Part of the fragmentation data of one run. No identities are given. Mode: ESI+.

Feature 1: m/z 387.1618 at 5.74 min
136.9213 999
154.9314 709
341.1299 337
172.9430 320
190.9532 219
323.1196 162
305.1084 150
359.1424 74
243.1620 58
156.9308 48
342.1335 48
208.9632 44
306.1146 39
307.2488 34
377.1521 33
325.2491 33
120.9266 27
147.1149 25
261.1738 25
326.8629 24
225.1515 24
121.1008 23

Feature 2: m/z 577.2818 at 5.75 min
311.1261 999
142.9382 295
312.1287 177
313.1234 63
329.1347 40
291.1452 20

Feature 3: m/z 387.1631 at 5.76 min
136.9209 999
154.9313 627
172.9426 488
341.1305 236
190.9544 217
323.1179 189
305.1088 170
359.1429 85
225.1543 53
342.1362 47
138.9183 39
308.8587 35
325.2502 35
290.8446 34
272.8360 34
377.1518 29
344.8797 28
192.8740 28
261.1751 28
147.1202 26
199.1496 25
325.1193 22

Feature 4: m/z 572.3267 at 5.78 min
311.1255 999
289.1450 708
120.9561 494
290.1468 142
133.0864 135
142.9370 127
89.0597 112
147.0804 95
259.2032 79
569.3221 51
138.9684 49
468.3276 46
154.9328 45
173.0962 44
525.2910 42
122.9500 40
393.2135 40
349.1862 39
481.2621 39
522.8109 37
177.1084 30
289.1011 30

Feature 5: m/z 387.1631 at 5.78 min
136.9211 999
154.9317 726
172.9417 489
341.1290 321
190.9521 205
323.1174 190
305.1074 153
359.1418 104
243.1627 46
342.1360 45
261.1729 44
174.9376 43
138.9165 41
308.8612 33
377.1492 31
272.8315 31
210.8907 29
137.9241 24
343.1276 21
147.1161 20
208.9602 20

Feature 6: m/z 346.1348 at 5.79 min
136.9212 999
154.9315 859
172.9423 431
190.9536 238
341.1315 112
138.9166 82
305.1074 75
323.1173 52
261.1779 46
225.1533 38
174.9407 27

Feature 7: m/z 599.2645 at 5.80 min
311.1262 999
312.1303 188
142.9374 183
313.1230 83
599.2628 63
133.0844 55
89.0593 30
314.1254 29
329.1371 24
259.2080 24

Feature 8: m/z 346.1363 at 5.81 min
136.9208 999
154.9318 812
172.9424 418
190.9516 176
243.1649 91
156.9270 77
341.1312 69
138.9159 67
305.1069 54
323.1201 52
261.1734 49
225.1540 40
174.9400 33
343.3764 29

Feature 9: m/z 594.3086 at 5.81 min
311.1261 999
142.9384 120
312.1294 115
329.1386 57
313.1235 51
292.8901 24
274.8807 20
443.0646 20

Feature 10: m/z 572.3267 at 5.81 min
311.1264 999
289.1432 870
120.9557 639
142.9375 209
522.3048 153
290.1451 131
259.2038 78
133.0897 57
522.8126 50
523.3069 49
307.1548 46
138.9674 46
329.1403 44
569.3142 43
144.0748 40
136.9208 39
147.0802 35
341.1328 35
291.1406 34
89.0588 33
525.2911 30
260.2115 25

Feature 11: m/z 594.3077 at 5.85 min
311.1261 999
142.9381 160
312.1301 124
544.3214 62
313.1245 47
329.1368 45
544.8222 30
256.8701 23
545.3198 22

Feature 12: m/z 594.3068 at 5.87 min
311.1253 999
142.9384 187
312.1294 150
544.3175 102
329.1343 60
544.8229 51
313.1234 38
545.3239 28

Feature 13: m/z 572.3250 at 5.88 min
311.1259 999
289.1426 782
522.3077 613
120.9559 574
142.9375 337
522.8103 261
493.3167 141
523.3068 125
329.1369 98
290.1445 92
138.9648 87
494.3160 76
133.0866 72
89.0578 67
291.1423 65
307.1551 51
177.1121 45
341.1302 37

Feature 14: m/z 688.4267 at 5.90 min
688.4260 999
293.2206 216
642.4222 177
133.0836 76
643.4262 64
174.0755 58
548.7528 47
500.2915 44
233.1911 43
195.9585 39
165.0919 39
277.2091 36
89.0597 32
441.0275 32
177.1217 31
278.2136 29
359.1402 29
121.0641 29
128.0719 29
294.2224 29
156.0627 28
685.3818 28

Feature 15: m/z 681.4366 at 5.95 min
415.2814 999
416.2847 256
433.2919 113
632.3762 106
293.2198 96
632.8753 73
413.2647 46
434.2968 42
417.2878 33
358.2835 28
681.4299 25
357.2775 23

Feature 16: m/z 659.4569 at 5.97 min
357.2776 999
358.2824 271
339.2687 117
610.3615 108
610.8635 101
311.1238 82
247.1677 67
215.1787 57
611.3655 56
133.0859 49
261.1822 48
221.1541 47
359.2907 46
147.1152 46
175.1459 44
195.1364 44
263.2023 42
355.2620 42
254.2117 42
340.2718 37
163.1478 36
201.1612 36

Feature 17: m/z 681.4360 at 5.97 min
415.2821 999
416.2849 214
433.2945 152
632.3738 122
681.4319 82
632.8746 80
293.2227 66
413.2662 51
417.2886 47
311.1262 42
434.2984 37
357.2819 29
133.0871 27
633.8837 24

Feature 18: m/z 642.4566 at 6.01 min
642.4577 999
125.0003 242
233.1886 156
277.2172 109
169.0251 99
257.0810 73
133.0843 70
640.3572 70
639.3248 62
121.0641 57
639.3853 56
311.1258 55
639.8211 49
537.3338 45
165.0874 43
527.2272 37
147.0806 36
206.9154 34
301.1054 32
144.0768 28
213.0556 28
640.8776 28

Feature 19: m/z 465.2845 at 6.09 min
465.2826 999
419.2160 158
271.0218 74
233.1891 53
420.2190 38
463.2685 32
277.2127 31
299.2580 30
451.2284 28
213.1681 27
121.0607 26
341.1285 25
93.0700 25
127.0364 24

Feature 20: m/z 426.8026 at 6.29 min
328.1790 999
284.1898 879
302.1996 679
310.1683 603
266.1779 448
90.0544 349
346.1887 239
329.1816 200
259.1561 170
320.2135 140
285.1931 139
241.1463 135
272.2235 134
311.1721 103
303.2010 103
399.2149 101
223.1369 83
277.1669 74
267.1805 67
261.1739 62
183.1744 58
347.1922 56

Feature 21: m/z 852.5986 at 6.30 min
757.4708 999
316.1855 879
581.3834 866
758.4749 391
582.3866 312
328.1800 205
311.1261 194
752.5148 183
753.5181 98
310.1689 95
759.4769 69
399.2171 66
583.3883 54
537.3923 54
346.1905 53
599.3947 44
133.0849 43
735.4871 40
277.2146 32
329.1819 30
177.1119 28
312.1296 27

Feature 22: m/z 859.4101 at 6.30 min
316.1856 999
859.4095 208
317.1887 159
758.4739 28
759.4763 21

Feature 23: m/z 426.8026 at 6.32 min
328.1792 999
284.1896 899
302.1997 882
310.1687 758
90.0547 529
266.1785 476
346.1883 224
241.1489 215
329.1811 202
259.1591 188
320.2122 170
303.2016 163
285.1917 135
261.1712 121
223.1356 119
399.2141 113
311.1728 111
267.1823 78
272.2191 70
243.1612 62
355.2261 58
277.1668 58

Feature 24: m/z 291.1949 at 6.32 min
284.1893 999
266.1775 793
223.1353 299
259.1603 248
241.1451 237
146.0136 164
128.0013 159
81.9967 145
243.1635 136
97.9922 115
112.0388 113
254.2115 111
261.1731 109
267.1832 105
260.1613 102
282.1775 99
285.1924 98
164.0220 96
90.0522 86
264.1584 84
217.0503 81
225.1492 79

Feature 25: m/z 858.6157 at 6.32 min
316.1854 999
317.1886 164
758.4741 84
757.4713 29
759.4771 26

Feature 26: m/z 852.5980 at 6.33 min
757.4714 999
316.1855 650
581.3835 566
758.4741 402
311.1261 216
582.3865 212
752.5146 144
328.1788 121
753.5167 76
759.4759 68
399.2166 63
310.1682 58
537.3925 46
583.3882 45
133.0853 36
735.4870 36
779.4518 36
277.2156 35
346.1894 34
312.1290 28
754.5273 27
599.3972 23

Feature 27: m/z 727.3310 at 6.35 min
727.3314 999
627.3979 26
313.2741 25
626.3959 22
625.3916 20
133.0868 17
277.2164 11
607.3803 9
177.1120 8
725.4132 8
314.2794 8
294.2007 6
89.0602 6

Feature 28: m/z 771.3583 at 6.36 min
771.3569 999
670.4236 41
671.4226 39
669.4183 23
277.2165 15
768.4478 10
672.4312 10
233.1890 8
651.4102 8
133.0847 8
501.3510 7
147.0808 6
499.2964 6
769.4218 5
501.3078 5
165.0915 5

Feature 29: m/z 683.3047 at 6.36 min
683.3046 999
277.2156 27
233.1874 23
632.8788 21
632.3757 18
133.0851 18
563.3612 15
681.3969 14
316.1859 13
165.0899 10
177.1071 10
680.3910 9
417.2624 8
89.0592 6
564.3749 6
583.3606 6
140.0698 6
361.2270 6
294.2050 6
603.4119 5

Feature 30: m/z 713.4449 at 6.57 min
713.4454 999
133.0856 7

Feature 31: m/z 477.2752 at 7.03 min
477.2739 999
165.0903 377
87.0433 105
121.0642 79
166.0940 68
407.2073 43
345.2368 42
241.1039 34
227.1244 33
379.2102 31
133.0894 30
429.1963 26
475.2721 25
363.1739 25
381.2212 24
233.1927 24
417.2587 24
312.1781 20
408.2162 19

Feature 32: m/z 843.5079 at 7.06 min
843.5082 999
840.5623 18
87.0438 16
277.2175 12
839.5575 10
233.1890 6
278.2186 6
841.5571 6

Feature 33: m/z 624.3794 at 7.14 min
624.3806 999
622.0286 683
540.0069 77
477.9899 32
558.0200 20
393.9693 17
455.9875 17
475.9926 15

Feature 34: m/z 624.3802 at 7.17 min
622.0283 999
624.3796 928
540.0056 116
477.9893 46
558.0173 40
475.9932 27
393.9710 23
455.9876 21

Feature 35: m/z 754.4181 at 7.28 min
754.4169 999
751.4754 27
277.2165 17
695.4306 13
133.0853 13
752.4594 11
233.1869 8
696.4404 7
278.2207 7
752.5169 7
86.0040 6
89.0593 6
176.0491 5
279.2186 5

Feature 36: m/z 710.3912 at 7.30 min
710.3903 999
651.4117 14
277.2140 14
707.4459 12
278.2167 10
130.0322 9
233.1889 8
132.0258 8
176.0536 6
86.0057 6
133.0856 6
708.4513 6
89.0592 6

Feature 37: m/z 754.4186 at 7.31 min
754.4166 999
277.2179 27
751.4792 20
86.0066 14
128.9535 12
752.4913 12
751.5391 10
121.0647 10
133.0827 10
179.0672 10
752.8492 9

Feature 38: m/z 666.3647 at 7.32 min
666.3643 999
277.2180 17
607.3805 14
663.4008 6
233.1879 6
278.2199 5

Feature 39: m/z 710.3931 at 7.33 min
710.3915 999
651.4061 23
277.2154 20
707.4379 15
133.0856 11
691.4585 9
233.1922 9
708.4874 9
708.4430 8
174.0583 8
278.2172 6
303.2317 6
130.0310 6

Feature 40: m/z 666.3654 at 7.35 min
666.3651 999
607.3810 27
663.4154 16
277.2169 15
177.1097 11
233.1924 9
664.4225 8
147.0807 7
234.1947 6
121.0631 6
278.2204 5
322.2463 5

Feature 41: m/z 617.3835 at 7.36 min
540.0060 999
277.2169 524
130.0315 507
174.0584 476
233.1890 428
477.9907 370
218.0830 335
558.0146 300
617.3782 283
86.0061 240
165.0914 239
393.9715 231
475.9954 206
121.0638 176
413.9803 171
455.9874 166
147.0794 120
415.9703 119
563.3610 112
278.2182 110
209.1154 105
234.1914 105

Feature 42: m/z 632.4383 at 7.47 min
101.0597 999
632.4352 278
277.2170 217
233.1884 206
121.0634 86
147.0793 76
165.0895 74
133.0839 70
234.1927 57
102.0640 45

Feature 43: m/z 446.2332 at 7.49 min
446.2337 999
443.3362 51
165.0905 48
444.3341 34
387.2518 30
233.1915 25
337.1614 22
155.0705 17

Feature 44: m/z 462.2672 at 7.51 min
462.2669 999
444.2564 719
208.0422 490
445.2589 237
209.0494 76
165.0883 56
446.2625 48
416.2639 44
310.3202 44
210.0550 22
148.9843 20

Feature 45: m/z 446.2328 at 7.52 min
446.2328 999
387.2520 45

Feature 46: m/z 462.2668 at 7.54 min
462.2660 999
444.2564 793
208.0413 429
445.2596 259
310.3203 92
209.0490 91
165.0924 60
446.2555 52
416.2710 46
209.0277 35
210.0571 28

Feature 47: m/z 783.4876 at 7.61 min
783.4821 999
115.0757 36

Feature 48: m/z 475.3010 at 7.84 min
475.3033 999
251.0449 114
363.1711 93
307.1079 86
308.1129 45
364.1780 28
252.0523 15
182.0936 12
253.0507 10

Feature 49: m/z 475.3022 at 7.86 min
475.3028 999
363.1733 134
251.0458 124
307.1077 100
364.1766 31
308.1121 29
165.0912 17
197.0791 15
252.0539 14
182.0908 13
107.0876 13

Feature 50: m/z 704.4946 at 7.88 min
129.0901 999
277.2172 187
704.4966 174
278.2197 114
701.4279 113
325.2054 110
130.0961 94
233.1888 94
177.1097 80
216.9216 69

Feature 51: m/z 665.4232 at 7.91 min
665.4240 999
277.2168 17
129.0911 15
403.2768 14
339.2906 14
121.0669 13

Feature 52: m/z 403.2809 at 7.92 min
403.2828 999
337.2027 416

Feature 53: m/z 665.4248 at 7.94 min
665.4233 999
277.2148 38
133.0843 33
325.2134 33
648.4472 31
663.4326 29

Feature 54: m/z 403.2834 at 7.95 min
403.2831 999
337.2047 244

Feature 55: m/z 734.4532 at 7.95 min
734.4507 999
177.0918 55
133.0867 49
354.0774 36
403.2841 26
89.0589 24
323.2360 24
308.0834 20
165.0915 19
669.4148 19

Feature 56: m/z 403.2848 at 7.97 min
403.2842 999
337.2107 59
293.1382 47
400.4019 38
377.2402 31

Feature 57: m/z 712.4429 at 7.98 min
712.4429 999
709.4515 86
133.0870 66
177.0931 56
178.0972 56
710.4643 42
403.2789 37
89.0599 35
278.2199 22
668.4190 19

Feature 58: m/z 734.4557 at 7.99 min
308.0931 999
179.0492 581
165.0925 514
734.4592 293
233.0620 214
162.0227 195
309.0958 181
166.0949 78
130.0505 42
310.0965 41
290.0831 39
690.9219 33
180.0491 33
144.0133 27
116.0162 26
245.0600 25
76.0236 24
690.4357 23
429.3766 21
691.4416 21

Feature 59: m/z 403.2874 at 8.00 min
403.2852 999
400.4013 232

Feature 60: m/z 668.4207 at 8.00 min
668.4196 999
665.4313 67
666.4263 34
89.0591 24
133.0894 20
178.0954 19
177.0917 15
144.0769 15
213.0953 14
403.2898 13
177.1129 11

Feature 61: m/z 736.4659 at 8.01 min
308.0947 999
179.0503 642
165.0927 573
233.0616 207
162.0237 201
734.9645 128
734.4630 118
309.0987 100
180.0533 64
166.0954 47
291.0655 43
245.0602 43
310.0954 42
181.0465 35
130.0503 34
76.0232 24
235.0608 22
234.0676 21

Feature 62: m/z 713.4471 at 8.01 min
713.4459 999
712.4503 663
712.9500 596
713.9467 68
713.3640 44

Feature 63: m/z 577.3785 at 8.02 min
577.3785 999
403.2891 48
80.9501 43
277.2221 29
559.3804 28

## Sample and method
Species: Homo sapiens
Acquired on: maXis
Preparation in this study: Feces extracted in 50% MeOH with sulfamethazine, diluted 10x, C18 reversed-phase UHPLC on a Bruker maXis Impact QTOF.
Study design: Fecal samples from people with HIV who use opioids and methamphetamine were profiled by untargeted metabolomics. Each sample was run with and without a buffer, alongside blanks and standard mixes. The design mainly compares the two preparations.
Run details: clinical group: HIV infection with opioid and methamphetamine addiction; material: feces; extract: 50% methanol; method: C18 RP-UHPLC, Bruker maXis Impact; treatment: with buffer
Title: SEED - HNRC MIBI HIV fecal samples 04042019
